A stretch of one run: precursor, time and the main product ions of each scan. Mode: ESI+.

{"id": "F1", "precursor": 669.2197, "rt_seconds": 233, "masses": [59.0626, 354.2079, 413.0705, 440.9770, 476.3862, 482.9328, 546.9112, 596.2913, 609.4000, 616.1724, 652.3608, 652.4014, 669.2139], "heights": [21, 11, 8, 8, 4, 4, 5, 5, 10, 2, 100, 15, 73]}

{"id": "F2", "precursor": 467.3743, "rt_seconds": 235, "masses": [59.0647, 137.0618, 155.0721, 167.0699, 195.0317, 240.9858, 257.0580, 299.2925, 302.9293, 364.9447, 379.3518, 379.3692, 389.3457, 407.0669, 407.2171, 407.2313, 407.3420, 407.3567, 408.2546, 421.3629, 421.3764, 449.0229], "heights": [89, 26, 28, 7, 62, 9, 36, 10, 51, 32, 98, 76, 11, 20, 22, 11, 59, 22, 82, 100, 23, 35]}

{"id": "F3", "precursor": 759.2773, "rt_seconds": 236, "masses": [59.0628, 125.0018, 184.0732, 185.0726, 195.0337, 253.0853, 281.0471, 282.0542, 329.0094, 355.0705, 371.0524, 405.3757, 429.0834, 430.0873, 504.1003, 504.1470, 565.0831, 654.9048, 698.9550, 699.0782, 699.2258, 699.2983, 699.4122, 741.5201, 759.2762], "heights": [8, 1, 6, 2, 1, 1, 2, 1, 2, 1, 20, 2, 1, 3, 2, 1, 4, 2, 1, 1, 3, 1, 1, 1, 100]}

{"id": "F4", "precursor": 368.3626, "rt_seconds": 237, "masses": [57.0758, 59.0646, 59.0750, 60.0663, 116.9710, 149.0202, 158.1355, 163.8792, 195.0416, 199.9573, 232.9908, 307.9697, 324.0209, 333.1860, 333.2124, 333.2722, 351.2236], "heights": [4, 57, 14, 14, 26, 100, 22, 15, 17, 8, 27, 41, 11, 43, 65, 65, 33]}

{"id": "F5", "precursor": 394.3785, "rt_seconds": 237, "masses": [59.0628, 89.0612, 97.0845, 131.0762, 133.0822, 146.8672, 149.0159, 195.1190, 232.9819, 293.0015, 293.0145, 335.1235, 377.2428, 377.2698, 377.3036, 377.3277, 394.3747], "heights": [100, 4, 2, 3, 4, 3, 3, 16, 20, 12, 4, 5, 3, 19, 5, 11, 49]}

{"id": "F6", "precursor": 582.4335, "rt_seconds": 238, "masses": [88.0766, 564.4670, 565.4717, 565.4968], "heights": [100, 46, 9, 19]}

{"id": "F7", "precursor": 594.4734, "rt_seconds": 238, "masses": [59.0632, 81.0725, 100.1126, 123.1186, 184.0728, 195.0376, 263.2370, 279.2299, 400.3387, 477.4204, 523.4363, 531.2324, 541.4609, 559.4604, 559.5303, 577.1467, 577.4583, 577.4835], "heights": [4, 3, 49, 3, 13, 9, 8, 80, 9, 3, 25, 14, 54, 100, 4, 11, 16, 24]}

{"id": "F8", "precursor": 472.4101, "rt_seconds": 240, "masses": [59.0631, 149.0254, 191.1754, 195.0337, 204.9698, 217.0228, 277.2093, 308.9887, 313.2043, 313.2754, 350.9474, 354.0556, 367.9587, 376.1197, 391.3815, 409.3861, 409.4114, 411.9944, 412.0206, 413.2626, 413.2896, 414.2662, 430.1685, 430.2438, 437.3927, 455.2585, 455.4157, 472.4081], "heights": [33, 4, 4, 13, 4, 8, 4, 6, 5, 6, 3, 3, 3, 3, 5, 7, 18, 14, 11, 45, 7, 11, 7, 4, 18, 17, 6, 100]}

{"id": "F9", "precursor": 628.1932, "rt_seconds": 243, "masses": [73.0479, 207.0323, 223.0630, 241.0735, 266.9976, 281.0499, 297.0822, 299.0620, 341.0194, 355.0700, 359.0322, 371.1004, 429.0885, 445.1180, 593.1603, 611.1678, 628.1958], "heights": [2, 6, 23, 4, 19, 22, 8, 2, 18, 91, 2, 100, 15, 30, 7, 6, 50]}

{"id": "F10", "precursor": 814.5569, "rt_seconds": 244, "masses": [184.0733, 673.1748, 674.4404, 714.4651, 731.2466, 758.2229, 778.5226, 796.5396, 796.5689, 797.5675, 814.5519], "heights": [13, 1, 1, 2, 1, 1, 1, 4, 1, 1, 100]}

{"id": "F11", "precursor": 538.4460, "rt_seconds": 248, "masses": [59.0691, 83.0870, 100.1123, 130.1223, 207.0348, 223.0658, 238.9999, 281.0477, 281.0573, 282.0457, 283.0538, 283.2653, 299.0689, 326.9730, 497.2566, 497.2968, 503.3152, 503.4355, 505.1189, 506.5388, 521.1234, 538.4464], "heights": [1, 2, 38, 4, 4, 9, 1, 2, 6, 3, 3, 1, 1, 1, 6, 1, 3, 2, 5, 1, 1, 100]}

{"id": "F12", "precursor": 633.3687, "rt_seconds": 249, "masses": [116.9708, 184.0987, 195.0336, 299.1300, 374.1039, 375.1003, 439.0495, 498.1417, 498.1863, 525.1697, 555.1484, 556.1608, 560.1560, 571.1852, 571.2147, 573.4158, 580.4651, 615.1617, 616.1397, 616.1699, 616.2140, 616.4225, 633.3632], "heights": [7, 7, 100, 2, 13, 3, 5, 9, 9, 3, 11, 3, 7, 8, 8, 8, 6, 10, 3, 54, 4, 3, 16]}

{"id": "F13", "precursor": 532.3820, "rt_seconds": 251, "masses": [71.0873, 81.0821, 129.0579, 147.1170, 153.0908, 165.0883, 177.1628, 183.1216, 195.0346, 195.0445, 196.0356, 259.1416, 259.1587, 313.2689, 313.2855, 325.3038, 325.3152, 333.3122, 353.3081, 370.3283, 403.2098, 490.2644, 497.3396, 497.3799, 515.3326, 515.3550, 515.3807, 532.3887], "heights": [3, 4, 3, 6, 3, 7, 18, 7, 16, 6, 7, 10, 2, 17, 16, 5, 7, 10, 8, 5, 8, 6, 12, 37, 12, 6, 6, 100]}

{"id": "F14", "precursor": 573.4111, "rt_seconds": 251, "masses": [59.0636, 116.9641, 182.1917, 195.0370, 295.1344, 379.3107, 399.3621, 513.3322, 556.3332, 556.4930, 573.4097], "heights": [21, 1, 3, 31, 4, 4, 1, 3, 2, 2, 100]}

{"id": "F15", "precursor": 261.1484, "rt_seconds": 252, "masses": [54.9994, 59.0583, 98.9753, 99.9781, 100.0930, 140.0016, 141.0063, 141.0373, 142.0360, 158.9949, 159.0071, 159.0363, 160.0060, 160.0163, 160.0327, 200.0189, 200.0917, 201.0357, 201.0479], "heights": [6, 5, 100, 38, 6, 15, 13, 4, 6, 15, 21, 12, 16, 8, 12, 7, 9, 4, 15]}

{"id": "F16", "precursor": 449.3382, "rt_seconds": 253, "masses": [59.0625, 432.3368, 449.3358], "heights": [98, 5, 100]}

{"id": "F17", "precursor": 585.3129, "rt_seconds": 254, "masses": [116.9682, 134.9767, 195.0365, 372.2311, 373.0700, 585.3121], "heights": [12, 2, 100, 3, 2, 18]}

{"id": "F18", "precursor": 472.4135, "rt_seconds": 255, "masses": [59.0625, 100.1109, 113.1366, 135.0829, 153.1274, 195.0277, 195.0403, 196.0362, 324.9539, 373.3837, 391.3960, 391.4098, 409.4012, 409.4307, 412.0311, 413.2671, 437.3569, 437.3776, 437.4160, 454.3092, 455.1067, 455.2512, 455.2663], "heights": [100, 11, 2, 2, 2, 3, 5, 3, 5, 8, 17, 4, 41, 4, 12, 41, 4, 4, 8, 21, 4, 4, 2]}

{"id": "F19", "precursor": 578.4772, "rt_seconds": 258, "masses": [100.1119, 151.0814, 195.0336, 279.2345, 280.2404, 281.2369, 307.2701, 349.2284, 373.3372, 419.3304, 419.3517, 419.3716, 431.3893, 449.3597, 461.3487, 461.3771, 479.3723, 479.3965, 525.4705, 543.4790, 561.4899], "heights": [8, 2, 2, 3, 5, 3, 7, 4, 2, 2, 7, 2, 4, 4, 3, 7, 38, 4, 7, 24, 100]}

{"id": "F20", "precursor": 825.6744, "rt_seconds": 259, "masses": [117.0910, 175.1335, 233.1737, 291.2163, 349.2549, 541.3940, 808.6519, 825.6753], "heights": [4, 8, 6, 6, 3, 100, 35, 70]}

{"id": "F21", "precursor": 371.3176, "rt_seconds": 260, "masses": [57.0695, 59.0627, 101.0598, 111.0410, 114.9528, 116.9676, 129.0536, 134.9769, 147.0672, 161.0320, 177.1337, 182.8468, 184.8586, 192.8939, 195.0355, 232.9820, 241.1774, 268.2620, 268.9479, 293.0103, 294.9928, 310.9966, 312.3260, 328.9960, 329.0125, 353.0364, 371.3198], "heights": [2, 34, 5, 3, 4, 46, 6, 10, 2, 4, 2, 2, 9, 2, 100, 2, 4, 6, 12, 4, 3, 17, 4, 5, 15, 3, 11]}

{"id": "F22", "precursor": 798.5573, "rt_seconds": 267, "masses": [184.0723, 217.0157, 411.0433, 521.4550, 605.0547, 605.0833, 615.4886, 639.4986, 713.4043, 739.5180, 780.5571, 781.4698, 781.4994, 781.5224, 781.5663, 798.5566], "heights": [12, 1, 2, 42, 1, 1, 1, 1, 2, 2, 24, 2, 3, 2, 2, 100]}

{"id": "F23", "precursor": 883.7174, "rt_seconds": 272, "masses": [117.0910, 175.1325, 233.1735, 291.2179, 349.2591, 407.3022, 599.4359, 866.6909, 883.7185], "heights": [4, 7, 6, 5, 4, 2, 100, 38, 87]}

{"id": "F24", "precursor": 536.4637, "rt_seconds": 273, "masses": [59.0634, 85.0290, 100.1107, 147.0664, 195.0330, 221.0788, 281.0515, 326.9676, 341.0181, 341.0357, 342.1038, 355.0860, 415.0347, 415.0460, 415.9406, 428.3640, 428.3789, 435.1619, 437.3592, 441.1248, 476.2749, 503.0816, 503.1041, 519.1460, 536.4674], "heights": [1, 3, 1, 2, 1, 1, 11, 2, 3, 1, 1, 1, 4, 2, 1, 1, 1, 1, 1, 2, 1, 1, 4, 4, 100]}

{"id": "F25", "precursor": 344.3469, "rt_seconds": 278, "masses": [98.9856, 133.0884, 152.0625, 174.9956, 215.0253, 228.0879, 233.0347, 240.0126, 251.0516, 327.0770, 327.1857, 327.2093, 344.3482], "heights": [2, 4, 7, 4, 7, 4, 4, 3, 3, 100, 3, 8, 92]}

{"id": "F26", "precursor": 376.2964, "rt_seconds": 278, "masses": [83.0894, 95.0818, 95.0895, 109.1012, 123.1224, 165.1670, 195.9362, 256.9630, 267.2632, 315.9991, 341.2599, 341.2824, 341.3056, 341.3342, 359.2683, 359.3105, 359.3338, 359.3619, 376.2932], "heights": [5, 7, 7, 5, 6, 2, 2, 66, 13, 15, 9, 5, 100, 6, 13, 76, 3, 13, 94]}

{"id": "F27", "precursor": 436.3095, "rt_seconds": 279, "masses": [71.0868, 98.9784, 100.1072, 127.1502, 149.0222, 153.0548, 193.1165, 226.1193, 266.1746, 292.1980, 293.1637, 296.2067, 305.2435, 310.2120, 323.2080, 324.2217, 348.2657, 362.2740, 366.2720, 374.2677, 374.3311, 376.2870, 394.2964, 418.3571, 419.1601, 419.3129, 419.3801, 436.3109], "heights": [6, 7, 2, 3, 5, 8, 2, 2, 2, 4, 4, 3, 2, 4, 6, 8, 4, 2, 6, 7, 3, 40, 11, 3, 26, 15, 2, 100]}

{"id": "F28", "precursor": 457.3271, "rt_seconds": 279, "masses": [232.9746, 239.0036, 250.9945, 292.0182, 292.9982, 293.0321, 314.9687, 314.9884, 337.1219, 338.9694, 353.1009, 396.9858, 440.3307, 440.4181], "heights": [55, 11, 22, 12, 15, 15, 19, 36, 10, 10, 3, 100, 7, 11]}

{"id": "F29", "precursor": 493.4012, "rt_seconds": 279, "masses": [59.0617, 217.0182, 238.9980, 251.0415, 252.0532, 363.1750, 364.1713, 433.0227, 433.0382, 493.3979], "heights": [49, 3, 32, 3, 3, 11, 30, 25, 10, 100]}

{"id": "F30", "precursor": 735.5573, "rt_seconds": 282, "masses": [184.0732, 185.0773, 195.0420, 479.3323, 541.4077, 551.4267, 552.4075, 617.1855, 653.4133, 653.4285, 675.3096, 675.3571, 675.3918, 676.4016, 676.4924, 677.4955, 717.5535, 735.5667], "heights": [23, 1, 1, 1, 1, 1, 3, 5, 1, 1, 1, 2, 1, 3, 2, 20, 5, 100]}

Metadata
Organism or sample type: Homo sapiens
Material: blood plasma
Clinical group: treatment-resistant depression
Treatment: electroconvulsive therapy
Method: QTOF positive mode
Time: baseline before first ECT
Data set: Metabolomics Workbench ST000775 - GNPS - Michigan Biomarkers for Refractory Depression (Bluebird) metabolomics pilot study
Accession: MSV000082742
